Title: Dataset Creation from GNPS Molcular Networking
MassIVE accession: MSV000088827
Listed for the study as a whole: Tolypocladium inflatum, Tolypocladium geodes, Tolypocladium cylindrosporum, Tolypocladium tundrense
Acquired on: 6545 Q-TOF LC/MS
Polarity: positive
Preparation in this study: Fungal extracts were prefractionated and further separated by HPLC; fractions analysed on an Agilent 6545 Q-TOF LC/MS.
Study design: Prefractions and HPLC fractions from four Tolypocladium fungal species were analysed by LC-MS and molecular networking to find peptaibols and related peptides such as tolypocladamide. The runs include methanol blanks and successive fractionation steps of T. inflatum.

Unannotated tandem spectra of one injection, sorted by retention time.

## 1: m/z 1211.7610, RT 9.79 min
> 25 %	1211.7595
≤ 25 %	1193.7544, 1141.7067, 1140.7098, 1139.6981, 1122.7095, 1121.6893, 1040.6566, 967.6142, 923.5800, 797.5051, 744.4809, 725.4512, 648.3958, 646.4167, 645.4167, 627.4079, 614.4036, 564.3445, 547.3460, 483.1366, 414.2264, 407.3777, 337.1806, 326.1309, 232.1258, 222.1473, 176.1020

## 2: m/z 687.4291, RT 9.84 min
> 25 %	687.4282
≤ 25 %	672.4332, 543.3704, 520.2188, 424.1883, 423.1836, 397.3263, 395.1849, 377.2430, 302.2740, 255.1414, 232.1278, 221.1366, 210.1170

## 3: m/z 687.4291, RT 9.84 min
> 25 %	423.1833, 365.1422, 339.1621, 268.1262
≤ 25 %	425.1907, 424.1885, 396.1942, 378.1620, 366.1456, 340.1649, 294.1371, 269.1300, 251.1019, 147.0744, 123.1147, 103.0362, 89.9671, 86.0964, 84.0425

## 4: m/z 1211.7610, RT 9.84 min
> 25 %	1211.7622
≤ 25 %	1181.4138, 1180.0846, 1114.2755, 882.5590, 667.4224, 648.4081, 631.3934, 563.3549, 546.3288, 464.2328, 419.2676

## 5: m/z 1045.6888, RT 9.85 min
> 25 %	1045.6880, 960.6354
≤ 25 %	1008.4775, 962.6387, 961.6392, 877.5840, 876.5825, 875.5830, 763.5016, 762.5009, 762.3871, 744.4805, 729.4249, 651.7153, 650.4191, 649.4138, 632.4130, 631.4058, 611.4082, 577.3486, 546.3537, 456.2825, 223.1525, 222.1456, 194.1504, 154.8648

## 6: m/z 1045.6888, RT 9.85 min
> 25 %	875.5815, 762.4995, 650.4178, 649.4144, 632.4078, 631.4056, 546.3502, 222.1474
≤ 25 %	962.6291, 961.6390, 960.6325, 878.5927, 877.5959, 876.5869, 764.5031, 763.5023, 651.4208, 633.4116, 613.3896, 564.3615, 547.3542, 492.3039, 436.2865, 435.2846, 328.2269, 223.1531, 194.1536, 111.0791

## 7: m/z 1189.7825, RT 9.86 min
> 25 %	1189.7810, 1046.6926, 1045.6893
≤ 25 %	1048.6958, 1047.6946, 962.6398, 961.6368, 960.6358, 875.5800, 762.4979, 649.4136, 631.4066

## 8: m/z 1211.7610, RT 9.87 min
> 25 %	1211.7611
≤ 25 %	1194.7410, 1193.7437, 1140.6995, 1139.7140, 1078.1655, 1076.8691, 1070.5944, 1069.5944, 944.0131, 909.4725, 869.5722, 824.5204, 810.5101, 758.5029, 757.1039, 661.3495, 415.1668

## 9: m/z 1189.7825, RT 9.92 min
> 25 %	1189.7825, 1046.6919, 1045.6879
≤ 25 %	1048.6987, 1047.6947, 961.6398, 960.6374, 875.5816, 763.5026, 762.4966, 649.4177

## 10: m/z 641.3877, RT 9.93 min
> 25 %	641.3884
≤ 25 %	624.3643, 622.2835, 605.7481, 591.8566, 585.0030, 513.3265, 361.1855, 343.2203, 247.1441, 182.1191, 168.1076, 133.0832, 126.0533, 123.0527

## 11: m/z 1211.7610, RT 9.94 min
> 25 %	1211.7604
≤ 25 %	1168.2418, 1155.4456, 1143.6614, 1140.7008, 1139.6884, 1050.6199, 1044.2202, 658.3326

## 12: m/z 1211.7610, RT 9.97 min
> 25 %	1211.7628
≤ 25 %	1165.4454, 1155.0443, 1140.7010, 1139.7126, 1113.3907, 1104.5696, 1040.2990, 442.2227

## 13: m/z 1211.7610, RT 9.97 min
> 25 %	1211.7598
≤ 25 %	1194.7596, 1193.7413, 1141.7021, 1140.7048, 1139.7715, 1139.6993, 1115.6204, 1039.6709, 1033.7512, 797.5128, 744.4901, 714.2453, 649.4026, 648.4026, 643.4081, 631.4026, 627.4015, 540.3409, 476.3247, 439.2517, 417.2712, 403.2537, 283.0976, 237.1623, 222.1492, 190.1210, 143.1190

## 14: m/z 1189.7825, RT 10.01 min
> 25 %	1189.7803, 1046.6924, 1045.6904
≤ 25 %	1047.6973, 961.6368, 960.6332, 876.5862, 875.5801, 762.4995, 649.4169

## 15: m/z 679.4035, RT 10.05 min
> 25 %	679.3990, 635.3784, 555.3788, 553.3560, 552.3418, 551.3433, 534.3637, 448.2994, 424.3150, 405.1718, 351.1206, 318.1380, 311.1606, 305.0946, 279.1302, 277.1162, 275.1043, 254.1089, 237.0862, 177.0635, 175.0810, 152.0300, 126.0518, 123.0530, 121.0348, 84.0457, 57.0686, 56.0588

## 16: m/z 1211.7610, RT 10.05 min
> 25 %	1211.7625
≤ 25 %	1189.3766, 1178.1416, 1156.6141, 1140.6925, 1139.7034, 1121.6738, 1042.4293, 1028.6696, 1027.6785, 895.4185, 843.5696, 731.4626, 601.3967, 599.3864, 539.3497

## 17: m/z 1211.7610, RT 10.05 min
> 25 %	1211.7609
≤ 25 %	1208.9050, 1196.6840, 1193.8020, 1181.8146, 1178.2446, 1169.6130, 1140.7125, 1139.7042, 1068.6395, 1032.4097, 1028.6812, 1013.6640, 1012.6075, 956.6189, 943.6252, 942.6156, 941.3010, 928.6078, 796.9149, 689.2756, 649.4108, 648.4106, 631.3820, 613.3884, 570.4330, 563.3447, 532.3341

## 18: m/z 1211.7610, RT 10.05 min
> 25 %	1211.7585
≤ 25 %	1195.7471, 1194.7539, 1193.7361, 1141.7084, 1140.7047, 1140.6188, 1139.7031, 1067.6707, 943.6266, 869.5819, 797.5063, 744.4855, 728.4958, 648.3998, 633.4055, 631.4061, 627.4099, 613.3901, 599.3792, 573.3389, 559.3290, 546.3544, 528.3369, 273.2295, 222.1451, 194.1544, 188.1748

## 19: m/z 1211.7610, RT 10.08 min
> 25 %	1211.7590
≤ 25 %	1193.7467, 1143.6707, 1140.7114, 1139.7036, 1134.3728, 1096.7220, 1067.6202, 1041.7103, 1027.6725, 1014.6711, 1013.6628, 943.6371, 942.6179, 931.6086, 930.6181, 928.6144, 857.5787, 797.5181, 788.4031, 758.5034, 745.4945, 705.4299, 621.3489, 474.2912, 358.2809, 284.2068, 222.1492

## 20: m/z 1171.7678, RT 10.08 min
> 25 %	1028.6741, 1027.6753, 944.6307, 943.6298, 942.6245, 857.5731, 745.4930, 744.4875, 632.4079, 631.4062, 614.3973, 613.4008
≤ 25 %	1154.6694, 1102.6959, 1030.6780, 1029.6838, 945.6306, 928.6072, 859.5799, 858.5770, 810.5500, 559.3491, 527.3569, 498.3623, 418.2800, 223.1519, 222.1465, 194.1583

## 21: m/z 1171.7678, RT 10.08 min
> 25 %	744.4884, 631.4047, 614.3969, 613.3930, 528.3429, 222.1486
≤ 25 %	857.5700, 747.4995, 745.4869, 633.4164, 632.4097, 615.4015, 585.4001, 560.3535, 546.3538, 529.3418, 526.3499, 518.3575, 474.2971, 419.2752, 417.2733, 389.2780, 333.2170, 223.1512, 194.1545, 180.1377, 171.1458, 70.0641

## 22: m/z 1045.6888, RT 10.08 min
> 25 %	1045.6866
≤ 25 %	1042.1676, 1040.5537, 1037.7079, 1032.5502, 962.6388, 961.6388, 960.7962, 960.6335, 952.6331, 952.5712, 942.6122, 878.6030, 877.5912, 876.5841, 875.5787, 857.5630, 762.5005, 722.9899, 720.2233, 650.4200, 649.4147, 632.5544, 631.3989, 612.4150, 386.2939, 232.1268, 222.8598

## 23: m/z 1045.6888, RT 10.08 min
> 25 %	875.5822, 762.5024, 650.4195, 649.4154, 632.4064, 631.4056, 565.3658, 546.3535, 222.1489
≤ 25 %	961.6332, 960.6281, 942.6230, 941.5754, 877.5925, 876.5922, 763.5109, 759.9773, 705.4581, 642.3387, 564.3658, 547.3592, 493.3093, 441.3046, 436.2888, 223.1504, 199.1452, 194.1507, 84.0808

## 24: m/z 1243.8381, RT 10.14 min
> 25 %	1243.8384
≤ 25 %	1217.8427, 1215.7469, 1199.2963, 1175.8030, 1156.3086, 1086.2512, 1047.6926, 1046.6932, 1045.6871, 1029.6804, 1028.6702, 1027.6749, 987.8242, 972.7546, 961.2245, 960.6254, 753.3635, 744.4901, 658.4572, 649.8005, 649.4144, 631.3925, 614.3938, 595.4211, 526.3550, 222.1487

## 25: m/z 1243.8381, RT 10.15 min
> 25 %	762.4988, 650.4230, 649.4177, 631.4061, 564.3611, 546.3544, 222.1477, 194.1520
≤ 25 %	876.5874, 875.5853, 763.5021, 744.4875, 662.4150, 651.4255, 633.4107, 632.4092, 614.3959, 613.3965, 601.3978, 547.3599, 455.3264, 441.3097, 435.2846, 417.2720, 223.1472, 204.1687, 84.0815, 59.0693

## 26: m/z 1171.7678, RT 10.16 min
> 25 %	1028.6807, 1027.6777, 944.6341, 943.6268, 942.6243, 858.5762, 857.5724, 744.4888, 631.4026, 613.3949
≤ 25 %	1156.7684, 1045.7041, 1029.6770, 960.6320, 859.5857, 746.4948, 745.4935, 632.4078, 614.3987, 546.3559, 526.3494, 523.3636, 474.2907, 417.2768, 403.2597, 223.1500, 222.1479, 194.1505

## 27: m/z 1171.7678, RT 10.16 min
> 25 %	744.4889, 631.4075, 614.3983, 613.3940, 417.2743, 223.1511, 222.1479, 194.1539
≤ 25 %	943.6205, 857.5643, 745.4917, 649.4117, 633.4135, 632.4077, 615.4044, 560.3560, 559.3470, 547.3552, 546.3516, 529.3430, 528.3411, 501.3477, 474.2960, 419.2795, 418.2773, 389.2791, 84.0802

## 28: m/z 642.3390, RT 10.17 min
> 25 %	642.3376
≤ 25 %	624.3304, 561.2996, 560.2991, 543.2934, 542.2863, 517.2273, 396.7549, 353.2044, 325.1735, 303.2669, 253.1028, 250.2176, 240.1196, 221.0759, 218.1184, 195.1105, 194.1530, 180.1381, 175.1459, 131.0865, 124.0579, 121.1004, 111.0781, 97.0632, 95.0489, 71.0856, 55.0540

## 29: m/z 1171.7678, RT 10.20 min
> 25 %	1171.7644, 1028.6793, 1027.6781, 942.6235
≤ 25 %	1156.7810, 1154.7585, 1045.6820, 1031.6705, 1030.6970, 1029.6859, 944.6326, 943.6290, 859.6003, 858.5613, 857.5651, 744.4947, 631.4101, 222.1485

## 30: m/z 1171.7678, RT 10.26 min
> 25 %	1028.6814, 1027.6783, 944.6385, 943.6289, 942.6265, 858.5754, 857.5717, 744.4860, 631.4041, 613.3955
≤ 25 %	1029.6855, 945.6343, 859.5788, 839.5574, 746.5004, 745.4906, 633.4124, 632.4089, 614.3986, 547.3539, 546.3525, 529.3472, 528.3451, 418.2794, 417.2725, 223.1528, 222.1450, 177.1109
